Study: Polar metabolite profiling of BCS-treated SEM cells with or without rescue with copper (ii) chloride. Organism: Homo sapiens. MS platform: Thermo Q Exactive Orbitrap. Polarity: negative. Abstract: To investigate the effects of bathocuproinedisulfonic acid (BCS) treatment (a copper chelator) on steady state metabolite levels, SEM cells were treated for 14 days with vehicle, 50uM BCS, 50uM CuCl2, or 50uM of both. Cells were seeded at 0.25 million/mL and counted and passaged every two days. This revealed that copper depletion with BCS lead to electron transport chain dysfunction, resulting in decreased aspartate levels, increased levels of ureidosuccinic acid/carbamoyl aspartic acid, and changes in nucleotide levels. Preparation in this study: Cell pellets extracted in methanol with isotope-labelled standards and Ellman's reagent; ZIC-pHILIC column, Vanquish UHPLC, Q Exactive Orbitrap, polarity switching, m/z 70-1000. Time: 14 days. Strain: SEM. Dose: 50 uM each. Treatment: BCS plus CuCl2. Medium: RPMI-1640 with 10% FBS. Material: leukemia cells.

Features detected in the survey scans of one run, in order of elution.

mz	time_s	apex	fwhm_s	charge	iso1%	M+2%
394.032	638	1.3e5	9	-	-	-
194.906	638	1.2e5	11	-	-	-
360.011	638	1.2e5	10	-	-	-
361.078	638	1.2e5	14	-	-	-
405.068	638	1.1e5	15	-	-	-
279.982	638	1.1e5	8	-	-	-
246.073	638	1.0e5	10	-	-	-
243.015	638	1.0e5	11	-	-	-
283.030	639	1.0e6	9	1	7	-
221.030	639	5.7e5	12	-	-	-
282.034	639	2.4e5	11	-	-	-
280.978	639	2.4e5	8	-	-	-
293.069	639	2.1e5	7	-	-	-
359.120	640	1.2e6	9	1	12	4
259.023	640	7.3e5	11	1	11	-
175.025	640	7.1e5	11	-	-	-
187.025	640	6.9e5	11	-	-	-
367.106	640	6.8e5	8	1	15	-
407.084	640	5.4e5	20	1	18	-
198.986	640	5.0e5	11	-	-	-
337.042	640	4.1e5	9	1	18	-
358.956	640	3.2e5	9	1	14	-
221.013	640	2.8e5	12	-	-	-
239.077	640	2.4e5	12	-	-	-
219.036	640	2.4e5	14	-	-	-
376.998	640	1.8e5	9	-	-	-
353.090	640	1.7e5	8	-	-	-
366.109	640	1.7e5	8	-	-	-
177.041	640	1.3e5	35	-	-	-
153.019	640	1.2e5	48	-	-	-
463.094	640	1.0e5	7	-	-	-
379.089	640	1.0e5	23	-	-	-
357.959	640	9.7e4	6	-	-	-
364.057	641	9.7e5	7	-	-	-
395.064	641	1.6e5	9	-	-	-
363.002	641	1.6e6	6	1	14	-
177.004	641	9.8e5	12	-	-	-
377.017	641	8.6e5	8	1	11	-
362.006	641	5.5e5	6	-	-	-
125.024	641	4.6e5	15	-	-	-
395.027	641	4.4e5	9	1	11	-
131.035	641	2.5e5	21	-	-	-
350.042	641	2.5e5	11	-	-	-
351.074	641	2.2e5	8	-	-	-
247.027	641	2.1e5	9	-	-	-
332.031	641	2.0e5	11	-	-	-
205.053	641	1.9e5	14	-	-	-
389.074	641	1.6e5	32	-	-	-
393.012	641	1.5e5	9	-	-	-
401.032	641	1.3e5	9	-	-	-
309.047	641	1.3e5	17	-	-	-
277.034	641	1.3e5	8	-	-	-
88.988	641	1.2e5	21	-	-	-
348.026	641	1.2e5	9	-	-	-
136.040	641	1.1e5	43	-	-	-
375.057	641	1.1e5	27	-	-	-
150.002	641	9.4e4	15	-	-	-
351.038	642	9.6e5	9	1	11	-
320.068	643	1.2e6	8	-	-	-
141.019	643	2.8e5	18	-	-	-
299.015	643	2.4e5	9	-	-	-
399.040	643	1.4e5	8	-	-	-
395.083	643	1.3e5	26	-	-	-
318.016	644	7.4e5	9	-	-	-
236.988	644	1.4e6	15	-	-	-
314.966	644	1.1e6	12	1	15	7
333.028	644	7.1e5	10	-	-	-
305.032	644	5.5e5	9	-	-	-
307.048	644	4.9e5	11	1	14	-
132.974	644	4.8e5	6	-	-	-
349.023	644	4.4e5	9	-	-	-
235.992	644	3.5e5	12	-	-	-
321.027	644	2.9e5	11	-	-	-
313.969	644	2.5e5	12	-	-	-
304.036	644	1.9e5	7	-	-	-
213.186	644	1.4e5	60	-	-	-
352.983	644	1.3e5	8	-	-	-
198.004	644	1.2e5	18	-	-	-
189.004	644	1.2e5	12	-	-	-
398.980	644	1.2e5	11	-	-	-
169.098	644	1.1e5	17	-	-	-
221.046	644	9.6e4	15	-	-	-
386.970	645	2.7e5	6	1	24	-
71.014	646	6.2e5	14	-	-	-
154.996	646	2.0e5	11	-	-	-
159.011	646	1.4e5	9	-	-	-
72.993	646	1.4e5	30	-	-	-
425.095	646	1.1e5	26	-	-	-
308.993	647	7.0e5	7	-	-	-
289.018	647	1.5e5	8	-	-	-
274.025	647	1.7e6	8	1	11	32
132.973	647	4.4e5	6	-	-	-
277.038	647	1.5e5	8	-	-	-
306.052	647	1.3e5	11	-	-	-
387.037	647	1.3e5	9	-	-	-
244.985	647	1.1e5	12	-	-	-
382.551	647	1.1e5	9	-	-	-
331.948	647	9.6e4	9	-	-	-
170.994	649	5.0e5	21	-	-	-
392.943	649	1.5e5	12	-	-	-
133.023	649	1.4e5	11	-	-	-
174.947	649	1.3e5	21	-	-	-
445.054	650	1.0e5	9	-	-	-
259.046	652	9.3e5	12	1	12	-
245.030	652	7.7e5	27	-	-	-
185.009	652	4.8e5	17	-	-	-
78.959	652	2.1e5	18	-	-	-
123.045	652	1.5e5	12	-	-	-
201.113	652	9.6e4	21	-	-	-
146.025	652	9.6e4	45	-	-	-
168.991	653	1.7e6	12	-	-	-
193.992	653	4.7e5	14	-	-	-
198.954	653	1.9e5	21	-	-	-
201.041	653	1.9e5	11	-	-	-
258.921	653	1.7e5	12	-	-	-
167.035	653	1.7e5	39	-	-	-
139.040	653	1.6e5	12	-	-	-
294.994	654	1.0e5	6	-	-	-
129.019	655	1.3e6	12	-	-	-
436.976	655	1.3e6	12	1	18	8
305.052	655	5.3e5	9	-	-	-
409.099	655	3.2e5	9	1	16	-
211.025	655	2.7e5	12	-	-	-
289.057	655	2.1e5	36	-	-	-
361.018	655	1.8e5	11	-	-	-
197.009	655	1.6e5	11	-	-	-
377.073	655	1.5e5	16	-	-	-
564.965	655	1.4e5	9	1	28	-
353.053	655	1.2e5	11	-	-	-
171.030	655	1.2e5	35	-	-	-
393.067	655	1.2e5	22	-	-	-
187.098	655	1.1e5	461	-	-	-
225.004	655	1.1e5	6	-	-	-
241.036	655	1.1e5	15	-	-	-
347.004	655	9.4e4	12	-	-	-
119.035	656	4.4e5	12	-	-	-
203.020	656	1.6e5	11	-	-	-
161.009	658	1.2e6	9	-	-	-
149.009	658	9.5e5	11	-	-	-
349.022	658	8.7e5	11	1	10	-
407.028	658	6.8e5	14	1	14	-
480.982	658	1.9e5	19	-	-	-
348.026	658	1.9e5	11	-	-	-
142.999	658	1.9e5	9	-	-	-
88.988	658	1.8e5	12	-	-	-
139.004	658	1.8e5	17	-	-	-
380.053	658	1.7e5	18	-	-	-
461.037	658	1.2e5	6	-	-	-
228.984	658	1.2e5	12	-	-	-
84.009	658	1.2e5	56	-	-	-
326.974	658	1.1e5	9	-	-	-
96.985	658	9.7e4	59	-	-	-
199.098	658	9.5e4	23	-	-	-
392.016	659	6.8e5	13	-	-	-
377.015	659	6.6e5	7	1	11	-
401.017	659	4.4e5	7	1	18	-
376.021	659	1.2e5	5	-	-	-
228.997	659	6.6e5	11	1	8	-
289.033	659	6.0e5	12	1	10	-
310.989	659	4.9e5	19	-	-	-
311.062	659	3.2e5	17	1	11	-
378.037	659	1.8e5	13	-	-	-
201.004	659	1.2e5	14	-	-	-
463.053	659	1.2e5	10	-	-	-
309.992	659	1.1e5	20	-	-	-
221.155	659	1.1e5	15	-	-	-
237.025	659	9.7e4	11	-	-	-
445.005	659	9.3e4	8	-	-	-
452.992	661	1.7e5	8	-	-	-
400.021	661	1.3e5	6	-	-	-
474.974	661	1.1e5	9	-	-	-
437.019	661	1.4e6	8	1	10	3
379.033	661	7.0e5	13	-	-	-
459.001	661	4.6e5	8	1	17	-
157.012	661	3.8e5	12	-	-	-
602.988	661	2.7e5	20	-	-	-
193.035	661	2.3e5	18	-	-	-
497.056	661	1.5e5	9	-	-	-
415.037	662	8.3e5	10	-	-	-
365.017	662	2.0e5	12	-	-	-
350.042	662	2.1e5	11	-	-	-
306.940	662	1.8e5	12	-	-	-
423.253	662	1.3e5	7	-	-	-
535.036	662	1.2e5	9	-	-	-
137.034	664	8.5e5	13	-	-	-
279.053	664	3.4e5	9	-	-	-
307.048	664	3.2e5	9	-	-	-
795.058	664	2.0e5	7	-	-	-
76.012	664	1.9e5	124	-	-	-
127.040	664	1.4e5	103	-	-	-
481.047	664	1.2e5	10	-	-	-
136.040	664	1.1e5	65	-	-	-
456.993	665	6.1e5	10	-	-	-
273.025	665	7.8e5	20	-	-	-
351.038	665	7.1e5	15	1	15	-
381.049	665	6.6e5	18	-	-	-
199.025	665	4.1e5	13	-	-	-
78.959	665	2.5e5	6	-	-	-
406.032	665	2.0e5	14	-	-	-
422.794	665	1.3e5	6	-	-	-
